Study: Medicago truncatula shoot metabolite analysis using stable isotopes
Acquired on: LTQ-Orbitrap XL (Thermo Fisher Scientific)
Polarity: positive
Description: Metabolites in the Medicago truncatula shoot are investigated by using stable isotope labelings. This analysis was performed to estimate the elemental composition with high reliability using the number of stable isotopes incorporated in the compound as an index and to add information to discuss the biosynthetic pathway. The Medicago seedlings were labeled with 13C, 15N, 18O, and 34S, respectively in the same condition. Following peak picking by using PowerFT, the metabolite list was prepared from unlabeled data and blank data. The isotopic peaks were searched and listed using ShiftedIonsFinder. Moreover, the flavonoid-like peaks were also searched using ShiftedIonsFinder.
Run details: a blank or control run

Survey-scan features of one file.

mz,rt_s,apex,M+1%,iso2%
295.116,2930,1.3e4,-,-
566.318,2933,1.9e4,-,-
522.292,2933,1.8e4,-,-
517.226,2933,1.8e4,-,-
567.278,2935,2.2e4,-,-
577.051,2935,2.1e4,-,-
571.310,2935,1.9e4,-,-
323.147,2935,1.8e4,-,-
398.187,2935,1.7e4,-,-
484.401,2935,1.7e4,-,-
396.223,2935,1.7e4,-,-
464.359,2935,1.7e4,-,-
529.226,2935,1.6e4,-,-
707.488,2935,1.5e4,-,-
737.517,2935,1.3e4,-,-
802.537,2937,1.6e4,-,-
421.259,2939,2.8e4,-,-
352.197,2939,2.7e4,-,-
663.321,2939,2.4e4,-,-
418.244,2939,2.2e4,-,-
687.357,2939,1.6e4,-,-
339.142,2941,2.7e4,-,-
627.300,2941,1.9e4,-,-
808.585,2941,1.9e4,-,-
528.302,2941,1.4e4,-,-
721.363,2941,1.4e4,-,-
834.579,2943,2.9e4,-,-
1085.437,2943,2.2e4,-,-
706.475,2943,1.8e4,-,-
779.540,2943,1.6e4,-,-
200.389,2945,2.5e4,-,-
406.244,2945,1.8e4,-,-
599.268,2945,1.5e4,-,-
549.377,2945,1.4e4,-,-
675.321,2947,1.4e4,-,-
1009.768,2947,1.2e4,-,-
612.505,2949,2.0e4,-,-
782.593,2949,1.4e4,-,-
422.325,2951,3.4e4,-,-
354.319,2951,1.8e4,-,-
400.258,2955,2.7e4,-,-
346.272,2955,2.6e4,-,-
677.336,2955,2.2e4,-,-
575.268,2955,2.2e4,-,-
597.489,2955,1.6e4,-,-
337.163,2955,1.6e4,-,-
508.276,2955,1.5e4,-,-
801.554,2955,1.4e4,-,-
345.152,2957,3.5e4,-,-
395.204,2957,1.9e4,-,-
364.197,2957,1.7e4,-,-
665.337,2957,1.7e4,-,-
597.289,2957,1.6e4,-,-
853.764,2957,1.4e4,-,-
295.152,2957,1.2e4,-,-
568.479,2959,2.1e4,-,-
615.497,2959,1.7e4,-,-
484.276,2959,1.6e4,-,-
413.215,2959,1.6e4,-,-
770.571,2959,1.6e4,-,-
643.295,2959,1.5e4,-,-
107.967,2959,1.4e4,-,-
683.511,2959,1.2e4,-,-
339.290,2962,2.9e4,-,-
459.203,2962,2.0e4,-,-
574.367,2962,2.0e4,-,-
957.389,2962,1.6e4,-,-
334.186,2962,1.4e4,-,-
454.281,2966,3.7e4,-,-
761.578,2966,2.4e4,-,-
621.310,2966,2.0e4,-,-
272.151,2966,1.8e4,-,-
854.768,2966,1.7e4,-,-
443.208,2966,1.6e4,-,-
364.234,2966,1.6e4,-,-
354.319,2966,1.6e4,-,-
704.459,2966,1.5e4,-,-
440.268,2968,2.5e4,-,-
587.362,2968,2.3e4,-,-
497.273,2968,2.0e4,-,-
550.323,2968,1.8e4,-,-
188.646,2968,1.4e4,-,-
553.409,2970,3.7e4,-,-
752.509,2970,2.0e4,-,-
619.398,2970,1.7e4,-,-
661.342,2970,1.6e4,-,-
381.153,2970,1.6e4,-,-
722.498,2970,1.6e4,-,-
406.244,2970,1.5e4,-,-
814.635,2972,2.1e4,-,-
172.116,2974,3.1e4,-,-
928.267,2974,1.9e4,-,-
348.202,2974,1.9e4,-,-
770.504,2974,1.6e4,-,-
488.301,2976,3.1e4,-,-
438.270,2976,2.0e4,-,-
597.489,2976,1.7e4,-,-
597.397,2976,1.5e4,-,-
500.256,2976,1.5e4,-,-
730.540,2978,2.8e4,-,-
650.404,2978,2.4e4,-,-
613.349,2978,1.8e4,-,-
776.573,2980,2.3e4,-,-
930.227,2980,1.9e4,-,-
527.432,2980,1.9e4,-,-
615.300,2980,1.6e4,-,-
621.377,2980,1.5e4,-,-
801.562,2980,1.5e4,-,-
762.593,2980,1.4e4,-,-
351.215,2983,2.1e4,-,-
526.287,2983,2.1e4,-,-
509.237,2983,2.0e4,-,-
467.263,2983,2.0e4,-,-
675.321,2983,1.9e4,-,-
369.225,2983,1.4e4,-,-
721.568,2985,1.6e4,-,-
731.487,2985,1.5e4,-,-
394.244,2987,1.8e4,-,-
522.292,2987,1.8e4,-,-
364.197,2987,1.5e4,-,-
400.258,2989,2.0e4,-,-
470.260,2989,1.9e4,-,-
516.251,2989,1.8e4,-,-
107.967,2989,1.7e4,-,-
480.281,2989,1.5e4,-,-
395.205,2993,1.9e4,-,-
311.147,2993,1.7e4,-,-
581.330,2995,2.7e4,-,-
454.281,2995,2.1e4,-,-
688.522,2998,4.0e4,-,-
765.550,2998,1.8e4,-,-
323.147,2998,1.6e4,-,-
568.428,3000,1.8e4,-,-
773.523,3000,1.3e4,-,-
776.234,3002,3.7e4,-,-
396.223,3002,2.1e4,-,-
665.337,3002,1.9e4,-,-
775.662,3002,1.9e4,-,-
343.173,3002,1.8e4,-,-
855.771,3002,1.7e4,-,-
553.299,3002,1.6e4,-,-
610.578,3004,3.1e4,-,-
929.227,3004,2.9e4,-,-
493.351,3004,1.8e4,-,-
617.279,3004,1.7e4,-,-
1085.438,3006,2.9e4,-,-
687.201,3006,2.2e4,-,-
703.352,3006,1.7e4,-,-
395.168,3008,2.9e4,-,-
432.248,3008,2.3e4,-,-
419.314,3008,2.2e4,-,-
337.163,3008,1.8e4,-,-
661.342,3008,1.5e4,-,-
730.246,3010,3.1e4,-,-
315.093,3010,2.6e4,-,-
670.174,3010,2.4e4,-,-
716.231,3010,2.2e4,-,-
359.168,3010,2.1e4,-,-
702.235,3012,2.4e4,-,-
723.144,3014,2.6e4,-,-
355.071,3014,2.3e4,-,-
605.424,3014,2.0e4,-,-
687.184,3014,1.7e4,-,-
297.083,3016,3.7e4,-,-
762.593,3016,1.6e4,-,-
429.089,3019,3.5e4,-,-
710.166,3019,2.4e4,-,-
503.247,3019,2.3e4,-,-
597.289,3019,1.8e4,-,-
223.064,3021,3.7e4,-,-
605.315,3021,2.1e4,-,-
569.443,3021,1.9e4,-,-
365.194,3021,1.8e4,-,-
743.486,3023,3.9e4,-,-
517.423,3023,2.9e4,-,-
455.190,3023,2.8e4,-,-
1009.767,3023,2.7e4,-,-
760.514,3023,2.6e4,-,-
985.767,3023,2.4e4,-,-
469.314,3023,2.3e4,-,-
535.273,3023,2.2e4,-,-
665.461,3023,2.1e4,-,-
284.295,3023,1.8e4,-,-
561.398,3025,3.7e4,-,-
619.295,3025,3.0e4,-,-
701.476,3025,2.6e4,-,-
406.244,3025,2.0e4,-,-
765.548,3025,2.0e4,-,-
723.482,3025,1.7e4,-,-
776.666,3025,1.6e4,-,-
773.522,3025,1.6e4,-,-
460.224,3027,2.7e4,-,-
378.213,3027,2.6e4,-,-
610.439,3027,2.5e4,-,-
438.271,3027,2.0e4,-,-
700.500,3027,1.8e4,-,-
1068.840,3027,1.8e4,-,-
364.233,3027,1.7e4,-,-
753.432,3027,1.7e4,-,-
655.552,3027,1.7e4,-,-
713.475,3029,3.9e4,-,-
376.234,3029,2.6e4,-,-
613.349,3029,2.3e4,-,-
699.488,3029,2.3e4,-,-
422.239,3029,2.2e4,-,-
309.131,3029,2.0e4,-,-
764.545,3031,3.4e4,-,-
688.492,3031,3.2e4,-,-
492.281,3031,2.8e4,-,-
401.215,3031,2.5e4,-,-
575.268,3031,2.3e4,-,-
631.274,3031,2.3e4,-,-
509.237,3031,2.3e4,-,-
537.268,3031,2.3e4,-,-
801.560,3031,2.1e4,-,-
553.409,3031,2.1e4,-,-
777.234,3031,2.1e4,-,-
677.336,3031,2.0e4,-,-
672.469,3031,1.8e4,-,-
395.205,3031,1.8e4,-,-
566.318,3031,1.7e4,-,-
871.606,3033,4.0e4,-,-
960.461,3033,3.7e4,-,-
768.488,3033,3.5e4,-,-
1103.850,3033,2.9e4,-,-
1010.770,3033,2.2e4,-,-
785.495,3033,2.0e4,-,-
604.480,3033,2.0e4,-,-
599.268,3033,2.0e4,-,-
913.634,3033,1.9e4,-,-
464.250,3033,1.5e4,-,-
766.473,3035,3.2e4,-,-
713.495,3035,2.6e4,-,-
663.321,3037,2.7e4,-,-
434.239,3037,1.9e4,-,-
980.429,3040,4.0e4,-,-
1061.820,3040,3.4e4,-,-
1097.876,3040,3.3e4,-,-
588.336,3040,3.0e4,-,-
768.566,3040,2.9e4,-,-
571.310,3040,2.5e4,-,-
835.316,3040,2.3e4,-,-
752.509,3040,2.3e4,-,-
683.463,3040,2.2e4,-,-
519.242,3040,2.2e4,-,-
495.257,3040,2.2e4,-,-
394.244,3040,2.0e4,-,-
1072.862,3042,3.7e4,-,-
399.163,3042,3.5e4,-,-
683.639,3042,3.3e4,-,-
510.292,3042,3.1e4,-,-
665.337,3042,2.6e4,-,-
339.142,3042,2.6e4,-,-
814.635,3042,2.5e4,-,-
491.247,3042,2.3e4,-,-
627.300,3042,2.2e4,-,-
690.472,3042,2.1e4,-,-
656.362,3042,1.9e4,-,-
555.242,3042,1.8e4,-,-
396.223,3042,1.8e4,-,-
343.173,3042,1.7e4,-,-
495.221,3042,1.7e4,-,-
711.519,3042,1.6e4,-,-
584.329,3042,1.6e4,-,-
438.343,3044,3.5e4,-,-
725.438,3044,2.2e4,-,-
484.276,3044,2.2e4,-,-
463.234,3044,1.8e4,-,-
758.467,3046,3.6e4,-,-
687.200,3046,3.5e4,-,-
355.173,3046,2.7e4,-,-
595.346,3046,2.6e4,-,-
737.517,3046,2.5e4,-,-
470.260,3046,2.4e4,-,-
657.375,3046,2.2e4,-,-
649.521,3046,2.0e4,-,-
845.394,3048,3.5e4,-,-
746.506,3048,3.3e4,-,-
717.445,3048,2.3e4,-,-
760.484,3050,2.5e4,-,-
525.231,3053,2.3e4,-,-
777.234,3053,2.2e4,-,-
628.500,3053,2.1e4,-,-
381.153,3053,2.0e4,-,-
669.375,3053,1.8e4,-,-
423.275,3055,4.1e4,-,-
769.501,3055,3.6e4,-,-
363.311,3055,3.1e4,-,-
627.364,3055,2.8e4,-,-
659.326,3055,2.5e4,-,-
679.477,3055,2.4e4,-,-
755.448,3055,2.3e4,-,-
706.495,3055,2.2e4,-,-
721.363,3055,2.0e4,-,-
310.311,3057,2.2e4,-,-
508.276,3057,1.8e4,-,-
617.279,3057,1.8e4,-,-
407.280,3059,2.5e4,-,-
621.310,3059,2.4e4,-,-
703.477,3059,2.4e4,-,-
529.226,3059,2.3e4,-,-
641.573,3059,2.1e4,-,-
775.662,3059,2.1e4,-,-
550.323,3059,2.0e4,-,-
476.286,3059,1.9e4,-,-
409.221,3059,1.7e4,-,-
534.261,3059,1.7e4,-,-
524.307,3061,2.1e4,-,-
364.197,3061,2.1e4,-,-
271.188,3061,1.9e4,-,-
775.570,3064,2.0e4,-,-
656.362,3064,1.6e4,-,-
395.205,3066,1.9e4,-,-
591.424,3066,1.8e4,-,-
348.202,3068,2.4e4,-,-
776.666,3068,1.8e4,-,-
569.258,3070,2.5e4,-,-
526.287,3070,1.9e4,-,-
577.282,3073,1.6e4,-,-
693.446,3075,1.8e4,-,-
1079.849,3075,1.8e4,-,-
444.229,3075,1.6e4,-,-
509.237,3077,2.9e4,-,-
484.276,3077,2.8e4,-,-
723.379,3077,2.4e4,-,-
535.398,3077,2.3e4,-,-
788.545,3077,2.3e4,-,-
416.198,3077,2.2e4,-,-
734.543,3077,2.1e4,-,-
576.485,3077,2.1e4,-,-
609.362,3077,1.9e4,-,-
199.181,3077,1.8e4,-,-
584.474,3077,1.7e4,-,-
605.315,3077,1.6e4,-,-
485.200,3079,2.8e4,-,-
687.358,3079,2.5e4,-,-
395.223,3079,2.1e4,-,-
675.321,3079,2.1e4,-,-
376.319,3081,3.1e4,-,-
553.263,3081,2.8e4,-,-
850.192,3083,3.1e4,-,-
411.163,3083,2.4e4,-,-
665.461,3083,2.3e4,-,-
643.331,3083,2.2e4,-,-
799.569,3083,2.1e4,-,-
651.445,3083,2.1e4,-,-
1053.755,3083,2.0e4,-,-
643.295,3083,2.0e4,-,-
188.649,3083,2.0e4,-,-
679.477,3083,2.0e4,-,-
599.305,3083,1.7e4,-,-
426.234,3086,2.7e4,-,-
437.215,3088,2.9e4,-,-
577.221,3088,2.9e4,-,-
525.268,3088,2.5e4,-,-
540.302,3088,2.3e4,-,-
703.352,3088,2.2e4,-,-
503.247,3088,2.0e4,-,-
516.251,3088,1.8e4,-,-
355.070,3090,3.9e4,-,-
212.814,3090,3.5e4,-,-
200.390,3090,3.5e4,-,-
127.112,3090,3.5e4,-,-
188.628,3090,3.0e4,-,-
188.621,3090,2.9e4,-,-
188.616,3090,2.7e4,-,-
188.639,3090,2.6e4,-,-
473.200,3090,2.6e4,-,-
188.633,3090,2.6e4,-,-
711.519,3090,2.5e4,-,-
188.646,3090,2.3e4,-,-
188.652,3090,2.2e4,-,-
188.624,3090,2.1e4,-,-
801.555,3090,2.1e4,-,-
503.211,3090,2.1e4,-,-
188.642,3090,2.1e4,-,-
615.300,3090,1.9e4,-,-
577.259,3090,1.8e4,-,-
611.305,3092,2.6e4,-,-
599.269,3092,2.4e4,-,-
677.337,3092,2.3e4,-,-
571.310,3092,2.0e4,-,-
441.246,3092,1.8e4,-,-
657.311,3092,1.6e4,-,-
577.094,3094,2.7e4,-,-
279.159,3094,2.4e4,-,-
852.307,3096,3.2e4,-,-
541.299,3096,2.4e4,-,-
567.278,3096,1.9e4,-,-
867.265,3098,3.4e4,-,-
408.278,3098,2.8e4,-,-
598.454,3098,2.3e4,-,-
1028.810,3098,2.2e4,-,-
540.448,3098,1.9e4,-,-
213.063,3100,2.9e4,-,-
662.522,3100,2.7e4,-,-
763.534,3100,1.9e4,-,-
579.424,3100,1.7e4,-,-
188.631,3102,2.8e4,-,-
188.625,3102,2.6e4,-,-
